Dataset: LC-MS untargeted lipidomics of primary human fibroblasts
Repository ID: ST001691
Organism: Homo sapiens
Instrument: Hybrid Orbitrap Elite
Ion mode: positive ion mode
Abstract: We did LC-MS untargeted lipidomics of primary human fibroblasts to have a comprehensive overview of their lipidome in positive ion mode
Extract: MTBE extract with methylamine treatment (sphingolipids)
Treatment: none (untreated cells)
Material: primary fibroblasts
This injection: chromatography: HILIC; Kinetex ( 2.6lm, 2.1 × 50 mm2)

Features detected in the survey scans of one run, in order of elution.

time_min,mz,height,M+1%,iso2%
1.21,391.353,5.5e3,-,-
1.23,240.177,2.5e4,-,-
1.23,540.473,2.5e4,32,-
1.23,525.437,1.9e4,33,-
1.23,526.458,1.9e4,44,-
1.23,408.155,1.4e4,-,-
1.23,281.207,1.4e4,-,-
1.23,311.129,1.2e4,-,-
1.23,568.468,1.2e4,-,-
1.23,259.152,1.1e4,-,-
1.23,670.573,8.2e3,-,-
1.23,541.458,8.0e3,-,-
1.23,322.214,6.9e3,-,-
1.24,512.442,2.9e4,47,-
1.24,354.312,2.6e4,-,-
1.24,380.124,2.2e4,-,-
1.24,764.652,1.5e4,55,-
1.24,511.422,1.4e4,-,-
1.24,417.369,1.3e4,-,-
1.24,210.149,1.0e4,-,-
1.24,465.369,9.9e3,-,-
1.24,523.410,8.2e3,-,-
1.24,306.300,7.9e3,-,-
1.24,435.358,7.7e3,-,-
1.24,323.244,7.6e3,-,-
1.24,383.291,7.1e3,-,-
1.24,298.265,6.6e3,-,-
1.24,498.379,6.5e3,-,-
1.24,668.558,6.0e3,-,-
1.25,363.276,2.8e4,24,-
1.25,354.262,1.5e4,-,-
1.25,214.144,1.2e4,-,-
1.25,498.427,1.2e4,-,-
1.25,346.295,1.1e4,-,-
1.25,441.369,8.6e3,-,-
1.25,750.636,8.0e3,-,-
1.25,511.447,6.8e3,-,-
1.25,285.096,5.0e3,-,-
1.27,527.442,1.5e4,46,-
1.27,509.394,1.4e4,-,-
1.27,388.317,1.3e4,-,-
1.27,354.285,1.3e4,-,-
1.27,353.316,1.1e4,-,-
1.27,451.389,1.0e4,-,-
1.27,247.202,9.8e3,-,-
1.27,326.378,8.9e3,-,-
1.27,368.264,8.0e3,-,-
1.27,317.114,7.6e3,-,-
1.27,486.379,6.7e3,-,-
1.27,212.118,6.0e3,-,-
1.27,394.306,5.7e3,-,-
1.27,378.341,5.5e3,-,-
1.28,283.238,2.5e4,-,-
1.28,408.333,2.5e4,-,-
1.28,326.254,2.3e4,-,-
1.28,272.186,1.4e4,-,-
1.28,360.238,1.3e4,-,-
1.28,508.457,1.0e4,-,-
1.28,439.353,9.8e3,-,-
1.28,240.160,8.0e3,-,-
1.28,558.484,7.5e3,-,-
1.28,335.270,6.5e3,-,-
1.28,463.353,6.1e3,-,-
1.28,613.553,5.6e3,-,-
1.28,516.353,4.7e3,-,-
1.28,234.134,4.6e3,-,-
1.28,346.311,4.5e3,-,-
1.29,513.426,2.9e4,-,-
1.29,423.358,1.8e4,-,-
1.29,285.254,1.7e4,-,-
1.29,554.453,1.4e4,-,-
1.29,494.441,1.4e4,-,-
1.29,390.333,1.3e4,-,-
1.29,405.369,1.3e4,-,-
1.29,283.098,1.3e4,-,-
1.29,331.209,1.2e4,-,-
1.29,525.426,1.2e4,-,-
1.29,497.431,1.1e4,-,-
1.29,477.369,8.4e3,-,-
1.29,455.384,7.4e3,-,-
1.29,427.353,7.2e3,-,-
1.29,321.050,6.8e3,-,-
1.29,572.500,5.7e3,-,-
1.31,421.352,3.0e4,30,-
1.31,499.410,1.7e4,-,-
1.31,480.426,1.7e4,-,-
1.31,225.196,1.7e4,-,-
1.31,544.468,9.9e3,-,-
1.31,481.364,9.3e3,-,-
1.31,338.254,6.9e3,-,-
1.31,239.176,6.7e3,-,-
1.31,535.838,6.0e3,-,-
1.31,320.259,4.4e3,-,-
1.32,409.343,3.0e4,-,-
1.32,377.337,2.3e4,-,-
1.32,492.816,2.0e4,-,-
1.32,383.327,1.6e4,-,-
1.32,511.410,1.5e4,-,-
1.32,639.495,1.1e4,-,-
1.32,378.312,1.1e4,-,-
1.32,419.384,1.1e4,-,-
1.32,240.102,1.0e4,-,-
1.32,343.270,9.7e3,-,-
1.32,483.416,9.3e3,-,-
1.32,477.405,9.1e3,-,-
1.32,425.337,6.6e3,-,-
1.32,637.479,6.6e3,-,-
1.32,554.405,6.4e3,-,-
1.32,298.249,6.1e3,-,-
1.34,271.238,2.7e4,-,-
1.34,407.337,2.6e4,-,-
1.34,367.238,1.3e4,-,-
1.34,211.181,1.1e4,-,-
1.34,252.196,9.0e3,-,-
1.34,496.384,9.0e3,-,-
1.34,254.212,8.4e3,-,-
1.34,502.374,7.3e3,-,-
1.34,537.165,6.7e3,-,-
1.34,352.223,6.7e3,-,-
1.34,302.233,5.9e3,-,-
1.34,838.714,4.7e3,-,-
1.35,784.667,2.9e4,51,25
1.35,485.395,1.9e4,48,-
1.35,295.213,1.7e4,-,-
1.35,798.682,1.3e4,39,-
1.35,266.212,8.3e3,-,-
1.35,325.298,7.7e3,-,-
1.35,268.139,7.3e3,-,-
1.35,222.185,7.1e3,-,-
1.35,381.323,6.7e3,-,-
1.35,397.306,5.4e3,-,-
1.35,267.196,5.0e3,-,-
1.35,850.786,4.3e3,-,-
1.36,540.437,1.7e4,36,-
1.36,288.192,1.0e4,-,-
1.36,482.369,9.8e3,-,-
1.36,780.693,9.6e3,-,-
1.36,495.379,8.9e3,-,-
1.36,794.688,8.1e3,-,-
1.36,808.667,6.7e3,-,-
1.36,291.243,6.6e3,-,-
1.36,357.264,5.9e3,-,-
1.38,497.395,1.9e4,-,-
1.38,526.421,1.2e4,-,-
1.38,469.400,1.1e4,-,-
1.38,412.317,1.0e4,-,-
1.38,491.407,9.7e3,-,-
1.38,284.961,9.5e3,-,-
1.38,584.473,6.7e3,-,-
1.38,235.169,6.1e3,-,-
1.38,907.261,5.7e3,-,-
1.38,208.133,5.6e3,-,-
1.38,504.320,5.6e3,-,-
1.39,426.369,1.1e4,-,-
1.39,226.144,9.5e3,-,-
1.39,352.296,8.8e3,-,-
1.39,308.259,6.9e3,-,-
1.39,498.390,6.6e3,-,-
1.39,405.264,6.6e3,-,-
1.39,542.369,6.4e3,-,-
1.40,201.160,1.7e4,-,-
1.40,420.319,1.6e4,-,-
1.40,649.563,1.4e4,-,-
1.40,409.139,1.4e4,-,-
1.40,315.276,1.4e4,-,-
1.40,453.785,1.4e4,-,-
1.40,340.296,1.3e4,-,-
1.40,343.296,8.8e3,-,-
1.40,376.306,7.5e3,-,-
1.40,479.384,7.4e3,-,-
1.40,356.280,6.7e3,-,-
1.40,358.259,5.4e3,-,-
1.40,367.269,5.4e3,-,-
1.40,344.295,5.4e3,-,-
1.42,355.296,2.8e4,-,-
1.42,240.207,1.7e4,-,-
1.42,384.296,1.0e4,-,-
1.42,242.187,1.0e4,-,-
1.42,277.201,8.0e3,-,-
1.42,389.269,6.8e3,-,-
1.42,448.350,4.8e3,-,-
1.43,483.379,1.6e4,-,-
1.43,287.233,1.1e4,-,-
1.43,449.374,9.3e3,-,-
1.43,307.238,6.9e3,-,-
1.43,383.290,6.4e3,-,-
1.43,556.384,6.3e3,-,-
1.43,512.822,6.1e3,-,-
1.43,368.264,4.7e3,-,-
1.44,485.811,1.3e4,-,-
1.44,299.233,1.1e4,-,-
1.44,612.181,6.9e3,-,-
1.44,433.331,6.6e3,-,-
1.44,833.241,6.1e3,-,-
1.44,392.302,5.9e3,-,-
1.44,324.253,5.3e3,-,-
1.44,244.206,4.7e3,-,-
1.46,610.184,1.7e4,-,-
1.46,349.272,1.3e4,-,-
1.46,641.510,1.2e4,-,-
1.46,411.333,1.0e4,-,-
1.46,212.128,7.2e3,-,-
1.46,245.136,6.6e3,-,-
1.47,284.233,1.8e4,-,-
1.47,381.254,1.3e4,-,-
1.47,330.312,1.3e4,-,-
1.47,380.291,1.2e4,-,-
1.47,267.207,1.1e4,-,-
1.47,388.306,1.1e4,-,-
1.47,374.290,9.9e3,-,-
1.47,281.197,9.2e3,-,-
1.47,535.838,9.1e3,-,-
1.47,427.378,8.8e3,-,-
1.47,251.175,7.8e3,-,-
1.47,337.285,7.8e3,-,-
1.47,479.392,7.7e3,-,-
1.47,394.353,6.7e3,-,-
1.47,362.280,6.0e3,-,-
1.47,365.280,5.7e3,-,-
1.47,528.353,5.5e3,-,-
1.47,271.213,3.8e3,-,-
1.49,395.123,1.9e4,-,-
1.49,324.296,1.1e4,-,-
1.49,343.259,9.6e3,-,-
1.49,289.212,9.1e3,-,-
1.49,274.176,8.4e3,-,-
1.49,502.374,8.0e3,-,-
1.49,402.285,7.4e3,-,-
1.49,324.306,7.2e3,-,-
1.49,349.278,7.2e3,-,-
1.49,336.311,7.0e3,-,-
1.49,442.316,7.0e3,-,-
1.49,582.436,6.2e3,-,-
1.49,541.421,6.0e3,-,-
1.49,268.191,5.9e3,-,-
1.49,342.227,5.0e3,-,-
1.50,488.358,3.1e4,28,-
1.50,346.259,2.4e4,26,-
1.50,323.289,1.7e4,-,-
1.50,512.406,1.6e4,-,-
1.50,224.165,1.2e4,-,-
1.50,398.338,1.0e4,-,-
1.50,526.410,7.6e3,-,-
1.50,435.358,6.5e3,-,-
1.50,526.374,6.3e3,-,-
1.50,824.719,5.9e3,-,-
1.50,481.364,5.9e3,-,-
1.51,327.264,2.4e4,33,-
1.51,255.159,1.5e4,-,-
1.51,257.186,9.2e3,-,-
1.51,556.384,8.4e3,-,-
1.51,268.139,7.8e3,-,-
1.51,796.739,5.8e3,-,-
1.51,385.317,5.2e3,-,-
1.51,838.786,4.9e3,-,-
1.53,796.688,2.8e4,51,-
1.53,296.270,1.9e4,-,-
1.53,313.257,1.5e4,-,-
1.53,406.318,1.2e4,-,-
1.53,213.196,1.1e4,-,-
1.53,486.342,1.0e4,-,-
1.53,540.425,8.7e3,-,-
1.53,468.379,7.8e3,-,-
1.53,310.222,5.4e3,-,-
1.54,253.191,1.3e4,-,-
1.54,384.322,1.1e4,-,-
1.54,285.217,1.1e4,-,-
1.54,469.363,9.9e3,-,-
1.54,327.301,9.4e3,-,-
1.54,920.767,7.3e3,-,-
1.54,333.290,6.8e3,-,-
1.54,397.317,6.6e3,-,-
1.54,401.382,5.8e3,-,-
1.54,547.399,5.5e3,-,-
1.54,234.149,5.3e3,-,-
1.55,416.301,1.1e4,-,-
1.55,364.342,7.1e3,-,-
1.55,283.202,7.0e3,-,-
1.55,329.244,6.9e3,-,-
1.55,249.206,6.8e3,-,-
1.55,696.552,6.6e3,-,-
1.55,527.405,6.5e3,-,-
1.55,598.432,6.4e3,-,-
1.55,834.238,6.2e3,-,-
1.57,370.306,3.0e4,40,-
1.57,316.296,2.3e4,-,-
1.57,274.249,2.2e4,-,-
1.57,302.280,2.1e4,-,-
1.57,454.197,1.4e4,-,-
1.57,326.288,1.3e4,-,-
1.57,565.566,1.2e4,-,-
1.57,468.212,1.1e4,-,-
1.57,463.317,7.9e3,-,-
1.57,386.290,7.3e3,-,-
1.57,242.175,7.3e3,-,-
1.57,792.606,7.1e3,-,-
1.57,628.442,7.0e3,-,-
1.57,357.311,6.3e3,-,-
1.57,265.165,6.3e3,-,-
1.57,413.290,5.8e3,-,-
1.57,317.255,5.8e3,-,-
1.57,269.211,5.3e3,-,-
1.57,513.835,4.3e3,-,-
1.58,348.274,2.4e4,-,-
1.58,313.249,2.2e4,-,-
1.58,426.165,1.8e4,-,-
1.58,412.353,1.1e4,-,-
1.58,472.327,8.3e3,-,-
1.58,682.537,8.1e3,-,-
1.58,425.362,7.9e3,-,-
1.58,498.390,7.9e3,-,-
1.58,530.369,6.2e3,-,-
1.58,223.169,5.9e3,-,-
1.58,820.739,5.4e3,-,-
1.58,600.411,4.6e3,-,-
1.60,666.640,2.5e4,-,-
1.60,684.203,1.3e4,52,-
1.60,306.300,8.6e3,-,-
1.60,906.260,7.3e3,-,-
1.60,269.186,6.8e3,-,-
1.60,408.368,6.8e3,-,-
1.60,450.321,5.9e3,-,-
1.60,310.311,5.7e3,-,-
1.61,298.249,1.9e4,-,-
1.61,226.165,1.7e4,-,-
1.61,254.196,1.6e4,-,-
1.61,306.262,1.0e4,-,-
1.61,243.182,9.9e3,-,-
1.61,456.332,8.0e3,-,-
1.61,312.238,7.5e3,-,-
1.61,360.275,7.0e3,-,-
1.61,498.415,6.3e3,-,-
1.61,308.280,5.8e3,-,-
1.62,271.202,1.9e4,-,-
1.62,282.228,1.5e4,-,-
1.62,237.160,1.2e4,-,-
1.62,200.176,9.4e3,-,-
1.62,359.291,8.7e3,-,-
1.62,371.291,8.5e3,-,-
1.62,540.410,7.7e3,-,-
1.62,341.244,6.8e3,-,-
1.62,848.770,5.7e3,-,-
1.62,363.253,5.5e3,-,-
1.62,343.270,5.5e3,-,-
1.62,300.202,5.3e3,-,-
1.64,345.134,2.8e4,-,-
1.64,337.146,2.4e4,-,-
1.64,201.142,2.0e4,-,-
1.64,408.245,1.7e4,-,-
1.64,331.209,1.7e4,-,-
1.64,210.149,1.4e4,-,-
1.64,524.452,1.4e4,-,-
1.64,240.181,1.4e4,-,-
1.64,668.521,1.0e4,-,-
1.64,273.167,9.5e3,-,-
1.64,267.181,9.5e3,-,-
1.64,372.275,8.1e3,-,-
1.64,285.229,7.5e3,-,-
1.64,314.243,7.2e3,-,-
1.64,495.814,7.1e3,-,-
1.64,207.159,6.0e3,-,-
1.64,398.363,5.8e3,-,-
1.65,212.176,3.1e4,-,-
1.65,412.150,1.8e4,-,-
1.65,299.233,1.8e4,-,-
1.65,245.079,1.6e4,-,-
1.65,440.181,8.8e3,-,-
1.65,326.254,8.4e3,-,-
1.65,369.275,7.0e3,-,-
1.65,336.265,6.8e3,-,-
1.65,276.269,6.2e3,-,-
1.65,503.334,5.4e3,-,-
1.65,317.243,5.3e3,-,-
1.65,416.264,4.9e3,-,-
1.65,656.583,3.6e3,-,-
1.66,465.378,1.8e4,-,-
1.66,538.467,1.4e4,-,-
1.66,262.253,9.5e3,-,-
1.66,287.233,7.8e3,-,-
1.66,393.291,7.7e3,-,-
1.66,328.285,7.0e3,-,-
1.66,582.593,6.4e3,-,-
1.66,329.280,6.3e3,-,-
1.66,490.337,6.0e3,-,-
1.66,237.160,5.9e3,-,-
1.66,297.243,5.9e3,-,-
1.66,637.596,5.8e3,-,-
1.66,616.463,5.7e3,-,-
1.66,309.243,4.9e3,-,-
1.66,307.238,4.0e3,-,-
1.68,288.265,2.8e4,-,-
1.68,296.173,2.5e4,-,-
1.68,260.233,2.1e4,-,-
1.68,325.225,1.7e4,-,-
1.68,311.210,1.4e4,-,-
1.68,206.243,1.1e4,-,-
1.68,388.394,7.2e3,-,-
1.68,413.363,6.6e3,-,-
1.68,277.144,6.0e3,-,-
1.68,627.488,5.9e3,-,-
